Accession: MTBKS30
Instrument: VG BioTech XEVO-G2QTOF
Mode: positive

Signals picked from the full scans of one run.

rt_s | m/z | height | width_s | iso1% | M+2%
711 | 433.336 | 1.5e2 | 7 | - | -
712 | 797.147 | 2.1e2 | 4 | - | -
712 | 375.210 | 1.4e2 | 7 | - | -
712 | 433.322 | 1.3e2 | 6 | - | -
713 | 365.172 | 2.8e2 | 6 | - | -
713 | 139.915 | 2.1e2 | 5 | - | -
713 | 149.022 | 1.6e2 | 3 | - | -
713 | 222.850 | 1.5e2 | 5 | - | -
713 | 142.095 | 1.5e2 | 19 | - | -
713 | 189.956 | 1.4e2 | 5 | - | -
714 | 121.064 | 3.9e2 | 6 | - | -
714 | 363.163 | 2.6e2 | 8 | - | -
714 | 321.310 | 2.1e2 | 4 | - | -
714 | 365.153 | 1.4e2 | 5 | - | -
715 | 353.213 | 2.6e2 | 6 | - | -
715 | 228.199 | 2.0e2 | 3 | - | -
715 | 422.297 | 1.7e2 | 6 | - | -
715 | 368.194 | 1.6e2 | 8 | - | -
715 | 231.102 | 1.5e2 | 5 | - | -
715 | 237.148 | 1.3e2 | 7 | - | -
715 | 797.175 | 1.3e2 | 5 | - | -
715 | 284.324 | 1.6e2 | 7 | - | -
715 | 471.285 | 1.3e2 | 12 | - | -
716 | 565.149 | 3.1e2 | 17 | 27 | -
716 | 925.613 | 3.0e2 | 4 | - | -
716 | 381.165 | 2.7e2 | 3 | - | -
716 | 111.091 | 2.0e2 | 12 | - | -
716 | 429.232 | 1.9e2 | 8 | - | -
716 | 234.957 | 1.9e2 | 4 | - | -
716 | 138.092 | 1.5e2 | 3 | - | -
716 | 207.163 | 2.9e2 | 2 | - | -
716 | 191.964 | 2.0e2 | 14 | - | -
716 | 317.049 | 1.5e2 | 4 | - | -
717 | 637.418 | 1.3e2 | 3 | - | -
718 | 233.077 | 3.7e2 | 13 | - | -
718 | 231.098 | 2.4e2 | 5 | - | -
718 | 235.182 | 2.3e2 | 19 | - | -
718 | 969.650 | 2.0e2 | 5 | - | -
718 | 275.128 | 1.9e2 | 6 | - | -
718 | 429.249 | 1.7e2 | 8 | - | -
718 | 369.195 | 1.5e2 | 10 | - | -
718 | 236.142 | 3.4e2 | 12 | - | -
718 | 112.088 | 2.2e2 | 11 | - | -
718 | 355.417 | 1.9e2 | 3 | - | -
718 | 504.295 | 1.6e2 | 11 | - | -
718 | 765.533 | 1.4e2 | 3 | - | -
719 | 838.586 | 3.3e2 | 3 | - | -
719 | 121.067 | 3.0e2 | 5 | - | -
719 | 809.551 | 2.3e2 | 5 | 61 | -
719 | 525.248 | 2.0e2 | 6 | - | -
719 | 236.969 | 1.9e2 | 6 | - | -
719 | 337.221 | 1.4e2 | 8 | - | -
719 | 334.041 | 1.3e2 | 6 | - | -
719 | 128.106 | 1.7e2 | 5 | - | -
719 | 129.066 | 1.7e2 | 14 | - | -
719 | 707.498 | 1.7e2 | 4 | - | -
719 | 817.641 | 1.3e2 | 7 | - | -
719 | 796.531 | 1.3e2 | 4 | - | -
720 | 684.565 | 2.5e2 | 9 | - | -
720 | 729.586 | 2.0e2 | 7 | - | -
722 | 794.557 | 4.0e2 | 5 | - | -
722 | 795.548 | 3.6e2 | 5 | - | -
722 | 969.663 | 2.0e2 | 4 | - | -
722 | 369.214 | 1.5e2 | 5 | - | -
722 | 772.606 | 1.4e2 | 10 | - | -
722 | 640.536 | 2.9e2 | 6 | - | -
722 | 347.184 | 2.7e2 | 5 | - | -
722 | 399.193 | 2.4e2 | 7 | - | -
722 | 331.153 | 2.1e2 | 12 | - | -
722 | 731.152 | 1.5e2 | 7 | - | -
723 | 772.626 | 2.8e2 | 6 | - | -
723 | 661.446 | 2.7e2 | 7 | - | -
723 | 240.159 | 2.0e2 | 8 | - | -
723 | 351.193 | 4.2e2 | 15 | - | -
723 | 381.170 | 3.5e2 | 5 | - | -
723 | 284.328 | 3.4e2 | 5 | - | -
723 | 207.159 | 3.2e2 | 4 | - | -
723 | 816.624 | 1.6e2 | 8 | - | -
723 | 685.569 | 1.4e2 | 7 | - | -
724 | 552.485 | 2.8e2 | 4 | 29 | -
724 | 326.380 | 2.0e2 | 11 | - | -
724 | 839.584 | 1.6e2 | 4 | - | -
724 | 170.090 | 1.3e2 | 16 | - | -
725 | 121.063 | 3.7e2 | 4 | - | -
725 | 254.156 | 3.6e2 | 5 | - | -
725 | 662.474 | 3.5e2 | 4 | - | -
725 | 751.526 | 2.8e2 | 5 | - | -
725 | 136.020 | 2.5e2 | 3 | - | -
725 | 684.551 | 2.4e2 | 4 | - | -
725 | 103.958 | 1.4e2 | 6 | - | -
725 | 354.401 | 2.6e2 | 4 | - | -
725 | 662.466 | 2.6e2 | 4 | - | -
725 | 369.198 | 2.3e2 | 3 | - | -
725 | 111.094 | 1.8e2 | 10 | - | -
725 | 530.377 | 1.5e2 | 3 | - | -
726 | 375.212 | 1.6e2 | 12 | - | -
726 | 529.389 | 3.9e2 | 8 | - | -
726 | 391.283 | 2.3e2 | 5 | - | -
726 | 233.080 | 2.2e2 | 9 | - | -
726 | 277.105 | 1.7e2 | 5 | - | -
726 | 279.232 | 1.5e2 | 2 | - | -
726 | 441.256 | 1.3e2 | 5 | - | -
726 | 684.586 | 1.5e2 | 3 | - | -
726 | 552.494 | 1.4e2 | 7 | - | -
726 | 297.109 | 1.3e2 | 4 | - | -
727 | 234.964 | 3.5e2 | 13 | - | -
727 | 142.098 | 1.7e2 | 19 | - | -
727 | 749.535 | 3.3e2 | 6 | - | -
727 | 565.142 | 2.3e2 | 6 | - | -
727 | 429.249 | 1.6e2 | 5 | - | -
727 | 290.145 | 1.3e2 | 12 | - | -
728 | 335.202 | 4.0e2 | 9 | - | -
728 | 353.213 | 3.0e2 | 9 | - | -
728 | 231.101 | 2.9e2 | 6 | - | -
728 | 415.190 | 1.8e2 | 4 | - | -
728 | 185.113 | 1.4e2 | 6 | - | -
730 | 242.283 | 3.5e2 | 6 | - | -
730 | 254.153 | 3.3e2 | 7 | - | -
730 | 338.346 | 2.8e2 | 5 | - | -
730 | 427.393 | 2.1e2 | 7 | - | -
730 | 525.222 | 1.8e2 | 4 | - | -
730 | 765.508 | 1.6e2 | 4 | - | -
730 | 275.124 | 2.4e2 | 13 | - | -
731 | 121.065 | 2.9e2 | 6 | - | -
731 | 428.385 | 2.3e2 | 6 | - | -
731 | 102.091 | 1.3e2 | 4 | - | -
731 | 365.172 | 3.4e2 | 12 | 35 | -
731 | 837.557 | 2.1e2 | 3 | - | -
731 | 467.329 | 1.6e2 | 4 | - | -
732 | 273.165 | 1.8e2 | 3 | - | -
732 | 381.164 | 2.9e2 | 7 | - | -
732 | 565.151 | 2.8e2 | 12 | - | -
732 | 413.168 | 1.4e2 | 5 | - | -
732 | 567.149 | 1.3e2 | 6 | - | -
733 | 399.189 | 1.9e2 | 2 | - | -
733 | 116.106 | 1.8e2 | 8 | - | -
733 | 441.260 | 1.5e2 | 6 | - | -
733 | 158.153 | 1.5e2 | 4 | - | -
733 | 189.962 | 2.3e2 | 3 | - | -
733 | 251.190 | 1.6e2 | 8 | - | -
733 | 136.021 | 1.5e2 | 12 | - | -
734 | 525.228 | 2.9e2 | 8 | - | -
734 | 765.522 | 1.5e2 | 6 | - | -
734 | 429.233 | 1.4e2 | 5 | - | -
734 | 114.089 | 1.4e2 | 7 | - | -
734 | 233.076 | 2.6e2 | 6 | - | -
734 | 149.022 | 2.0e2 | 8 | - | -
734 | 331.149 | 1.8e2 | 14 | - | -
735 | 731.137 | 1.8e2 | 9 | - | -
735 | 149.026 | 1.6e2 | 19 | - | -
735 | 113.106 | 1.6e2 | 6 | - | -
735 | 102.075 | 1.3e2 | 15 | - | -
735 | 509.223 | 1.5e2 | 12 | - | -
736 | 399.196 | 2.7e2 | 3 | - | -
736 | 242.278 | 2.4e2 | 6 | - | -
736 | 102.091 | 1.5e2 | 15 | - | -
736 | 413.181 | 1.4e2 | 6 | - | -
736 | 422.303 | 2.2e2 | 5 | - | -
736 | 381.174 | 1.8e2 | 8 | - | -
736 | 365.151 | 1.7e2 | 5 | - | -
736 | 326.377 | 1.3e2 | 9 | - | -
738 | 111.019 | 3.0e2 | 4 | - | -
738 | 235.179 | 2.9e2 | 7 | - | -
738 | 336.200 | 1.7e2 | 7 | - | -
738 | 189.052 | 1.4e2 | 5 | - | -
738 | 88.076 | 1.3e2 | 6 | - | -
739 | 182.186 | 2.9e2 | 5 | - | -
739 | 251.185 | 2.3e2 | 7 | - | -
739 | 677.455 | 2.1e2 | 2 | - | -
739 | 103.957 | 1.6e2 | 4 | - | -
739 | 142.121 | 1.6e2 | 8 | - | -
739 | 235.138 | 1.5e2 | 6 | - | -
739 | 365.175 | 3.1e2 | 4 | - | -
739 | 207.160 | 2.7e2 | 5 | - | -
739 | 381.168 | 2.4e2 | 14 | - | -
739 | 149.024 | 1.8e2 | 2 | - | -
740 | 349.183 | 3.9e2 | 7 | - | -
740 | 145.984 | 1.7e2 | 8 | - | -
740 | 355.413 | 1.5e2 | 5 | - | -
740 | 333.172 | 1.3e2 | 3 | - | -
740 | 633.443 | 1.3e2 | 12 | - | -
740 | 281.245 | 1.5e2 | 5 | - | -
740 | 721.506 | 1.5e2 | 3 | - | -
740 | 369.190 | 1.3e2 | 6 | - | -
741 | 170.095 | 2.3e2 | 9 | - | -
741 | 277.991 | 1.7e2 | 3 | - | -
741 | 182.196 | 1.4e2 | 3 | - | -
741 | 231.101 | 2.5e2 | 5 | - | -
742 | 429.249 | 2.0e2 | 2 | - | -
742 | 441.266 | 1.4e2 | 13 | - | -
742 | 284.332 | 1.8e2 | 5 | - | -
742 | 116.108 | 1.3e2 | 3 | - | -
742 | 189.965 | 1.3e2 | 6 | - | -
743 | 351.185 | 3.6e2 | 3 | - | -
743 | 236.967 | 2.9e2 | 5 | - | -
743 | 275.121 | 2.0e2 | 7 | - | -
743 | 337.217 | 1.9e2 | 11 | - | -
743 | 273.108 | 1.3e2 | 7 | - | -
743 | 246.119 | 1.7e2 | 5 | - | -
743 | 338.349 | 1.5e2 | 13 | - | -
